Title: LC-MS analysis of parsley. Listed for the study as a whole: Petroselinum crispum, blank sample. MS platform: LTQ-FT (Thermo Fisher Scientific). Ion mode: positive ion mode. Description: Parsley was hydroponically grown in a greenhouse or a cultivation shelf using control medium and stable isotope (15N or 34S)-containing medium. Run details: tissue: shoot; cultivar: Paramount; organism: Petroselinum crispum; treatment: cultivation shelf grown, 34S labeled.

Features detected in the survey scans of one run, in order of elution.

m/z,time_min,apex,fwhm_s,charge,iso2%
1006.4959,63.96,5.8e4,33,1,15
365.1958,64.00,5.3e4,21,1,-
631.3321,65.08,9.4e4,17,1,5
487.2900,65.08,3.8e4,15,1,-
469.2794,65.12,5.1e4,15,1,-
687.2985,65.12,4.4e4,17,1,-
811.2444,65.15,5.7e4,17,1,12
659.2708,65.28,1.1e5,22,1,8
538.2632,65.32,9.0e4,28,1,4
777.2596,65.35,7.1e4,17,1,11
343.2953,65.66,7.7e4,17,1,-
667.2382,66.10,5.1e4,18,1,8
1018.4951,66.21,4.2e4,26,1,21
228.0654,66.53,3.8e4,15,1,-
187.0389,66.64,7.8e4,29,1,-
187.0382,66.64,6.8e4,29,1,-
614.3279,66.64,3.7e4,27,-,-
1017.5844,67.39,5.1e4,118,1,-
217.0494,67.68,1.4e5,15,1,-
1356.4435,67.68,4.5e4,123,-,-
1017.3337,67.68,4.4e4,110,2,-
1356.1090,67.71,5.0e4,109,-,-
1356.7775,67.75,4.8e4,68,1,-
217.0486,67.78,9.5e4,26,1,-
614.3254,67.78,3.7e4,22,-,-
1211.4007,68.01,4.1e4,67,-,-
1210.8994,68.12,1.2e5,78,-,-
1211.1503,68.20,7.6e4,80,1,-
1209.8969,68.31,5.6e4,65,-,-
1210.1473,68.35,1.2e5,81,-,-
583.2549,68.54,7.9e4,18,1,7
651.3584,68.84,4.8e4,15,1,8
1016.5131,69.26,5.4e4,27,2,-
1013.2709,69.26,4.3e4,22,-,-
1003.0330,69.31,7.3e4,25,2,-
1343.0485,69.31,4.1e4,20,1,32
614.3173,69.31,3.7e4,10,-,-
1016.7635,69.35,7.8e4,20,2,-
1336.3774,69.35,6.7e4,20,3,-
1012.7698,69.39,5.3e4,25,1,-
614.3107,69.47,3.9e4,20,-,-
636.3112,69.80,4.5e4,16,-,-
650.3267,70.53,4.9e4,15,1,-
1455.4157,70.69,5.6e4,22,3,-
1092.8168,70.73,1.1e5,26,1,-
1105.5444,70.77,4.9e4,19,2,-
1101.8030,70.77,4.2e4,22,2,-
1091.8148,70.81,6.9e4,26,-,-
1105.7962,70.81,5.0e4,26,2,-
617.4196,70.81,3.8e4,30,1,-
258.0391,71.08,5.1e4,14,-,-
217.0485,71.08,4.1e4,5,-,-
614.3134,71.19,6.5e4,22,-,-
552.8850,71.19,4.6e4,13,-,-
243.0524,71.24,4.9e4,8,1,-
202.0251,71.24,4.7e4,12,-,-
258.0396,71.27,6.8e4,19,1,-
218.0518,71.27,5.2e4,9,-,-
258.0745,71.29,4.0e4,12,-,-
258.0755,71.34,8.5e4,20,-,-
614.3330,71.34,8.0e4,14,-,-
243.0512,71.34,6.0e4,9,-,-
552.9007,71.36,7.0e4,18,-,-
789.8454,71.36,4.9e4,9,-,-
248.0634,71.36,4.3e4,13,-,-
243.0519,71.39,1.3e5,23,-,-
202.0257,71.39,1.2e5,11,1,-
394.9296,71.39,3.8e4,9,-,-
921.4763,71.39,3.7e4,21,-,-
202.0251,71.41,9.6e4,7,1,-
747.0872,71.41,5.5e4,37,-,-
748.6427,71.41,5.4e4,37,-,-
467.0699,71.41,5.3e4,19,2,-
789.8310,71.41,5.0e4,24,-,-
964.8261,71.43,8.7e4,38,-,-
517.7168,71.43,8.4e4,38,-,-
843.0967,71.43,8.3e4,35,-,-
962.2437,71.43,7.8e4,38,-,-
967.4222,71.43,7.6e4,37,-,-
750.2048,71.43,7.2e4,37,-,-
372.5431,71.43,7.2e4,18,2,-
959.6754,71.43,6.9e4,35,-,-
691.0739,71.43,5.5e4,4,-,-
675.7511,71.43,5.5e4,37,-,-
518.4634,71.43,5.2e4,38,-,-
847.0696,71.43,4.5e4,35,-,-
518.8376,71.43,4.2e4,35,-,-
839.1610,71.43,4.1e4,35,-,-
518.0898,71.43,3.9e4,35,-,-
846.0728,71.43,3.7e4,32,-,-
218.0523,71.46,1.0e5,17,1,-
519.2121,71.46,8.0e4,37,1,-
516.9725,71.46,7.3e4,38,-,-
614.7413,71.46,6.6e4,37,-,-
562.0727,71.46,6.0e4,40,-,-
502.6098,71.46,5.8e4,11,-,-
561.1954,71.46,5.8e4,37,-,-
560.3208,71.46,5.7e4,37,-,-
612.6462,71.46,5.7e4,38,-,-
563.8358,71.46,4.2e4,38,-,-
613.6920,71.46,4.0e4,35,-,-
610.5653,71.46,4.0e4,33,-,-
258.0759,71.48,1.3e5,21,1,-
614.3113,71.48,1.2e5,9,-,-
552.8815,71.48,1.1e5,9,-,-
691.0966,71.48,9.8e4,9,-,-
502.6202,71.48,7.2e4,6,-,-
673.2205,71.48,5.9e4,37,-,-
677.0235,71.48,5.7e4,39,-,-
481.1339,71.48,5.4e4,38,-,-
394.9176,71.48,4.7e4,7,-,-
1125.8724,71.48,4.1e4,33,-,-
845.0786,71.48,4.0e4,30,-,-
460.7362,71.48,3.9e4,10,-,-
425.2956,71.48,3.7e4,9,-,-
452.0648,71.50,1.1e5,19,2,-
217.0468,71.50,6.6e4,18,-,-
560.0858,71.50,4.3e4,15,-,-
614.3244,71.53,1.0e5,10,-,-
552.8937,71.53,8.5e4,10,-,-
691.1125,71.53,8.5e4,9,-,-
1127.6379,71.53,5.5e4,33,-,-
1122.3578,71.53,5.4e4,33,-,-
502.6335,71.53,5.3e4,19,-,-
562.9529,71.56,7.6e4,38,-,-
1120.6087,71.56,6.4e4,35,-,-
364.5569,71.56,5.5e4,11,-,-
789.8428,71.56,5.4e4,7,-,-
614.3337,71.59,9.2e4,16,-,-
552.9017,71.59,8.1e4,15,-,-
691.1229,71.59,8.1e4,16,-,-
1124.1126,71.59,6.0e4,37,-,-
502.6384,71.59,5.2e4,16,-,-
614.3453,71.62,9.4e4,13,-,-
552.9121,71.62,8.3e4,9,-,-
691.1359,71.62,8.2e4,9,-,-
502.6488,71.62,5.2e4,11,-,-
789.8606,71.62,4.7e4,13,-,-
372.5435,71.62,3.9e4,9,-,-
1105.7854,71.62,3.8e4,13,-,-
258.0753,71.65,8.0e4,6,1,-
730.2848,71.65,4.1e4,17,1,-
497.3104,71.68,1.2e5,17,1,-
515.3208,71.68,8.8e4,17,1,-
715.3297,71.68,8.3e4,20,1,-
699.3552,71.68,7.6e4,20,1,-
696.3466,71.68,4.1e4,19,2,-
704.3330,71.68,3.9e4,11,2,-
353.2684,71.71,9.5e4,15,1,-
614.3183,71.77,4.7e4,11,-,-
691.1049,71.77,3.7e4,11,-,-
614.3098,71.90,4.0e4,10,-,-
614.3280,72.21,3.9e4,20,-,-
409.1619,72.45,3.8e4,27,1,-
249.2059,72.51,3.6e4,11,1,-
614.3053,72.72,3.7e4,18,-,-
254.0888,72.83,1.3e5,8,-,-
506.2634,72.83,4.6e4,14,2,-
955.5622,72.89,6.7e4,12,1,-
995.5543,72.96,1.1e5,20,1,19
1011.5276,72.96,8.0e4,18,1,-
253.0793,72.96,3.7e4,9,-,-
502.6213,72.98,6.4e4,6,-,-
739.3668,73.01,4.9e4,12,1,-
614.3407,73.03,1.4e5,6,-,-
552.9083,73.03,1.2e5,6,-,-
425.3167,73.03,3.6e4,7,-,-
694.4007,73.06,4.3e4,14,-,-
394.9325,73.06,4.3e4,12,-,-
1124.1126,73.08,1.0e5,26,-,-
677.3735,73.08,1.0e5,18,1,-
502.6318,73.08,9.5e4,19,-,-
1127.6364,73.08,8.9e4,25,-,-
614.3070,73.11,1.3e5,6,-,-
552.8778,73.11,1.1e5,8,-,-
929.4512,73.11,1.0e5,11,1,20
368.5874,73.11,3.8e4,13,-,-
1129.4067,73.11,3.7e4,25,-,-
368.5984,73.13,6.0e4,13,-,-
368.6030,73.13,4.2e4,37,-,-
520.3386,73.13,4.2e4,30,-,-
843.0967,73.16,1.3e5,29,-,-
967.4206,73.16,1.2e5,26,-,-
502.6273,73.16,9.9e4,12,-,-
789.8260,73.16,8.6e4,18,-,-
846.0715,73.16,6.5e4,30,-,-
520.7152,73.16,6.5e4,25,-,-
610.5666,73.16,5.5e4,32,-,-
425.3009,73.16,5.2e4,18,-,-
691.0860,73.16,5.2e4,10,-,-
483.0726,73.16,5.0e4,28,-,-
1118.8683,73.16,3.8e4,22,-,-
516.9734,73.18,1.2e5,29,-,-
614.7404,73.18,1.2e5,28,-,-
562.0728,73.18,1.1e5,29,-,-
677.0223,73.18,1.0e5,29,-,-
481.1342,73.18,9.4e4,28,-,-
789.8456,73.18,9.3e4,20,-,-
1382.1782,73.18,9.0e4,13,-,-
650.1764,73.18,7.8e4,19,1,-
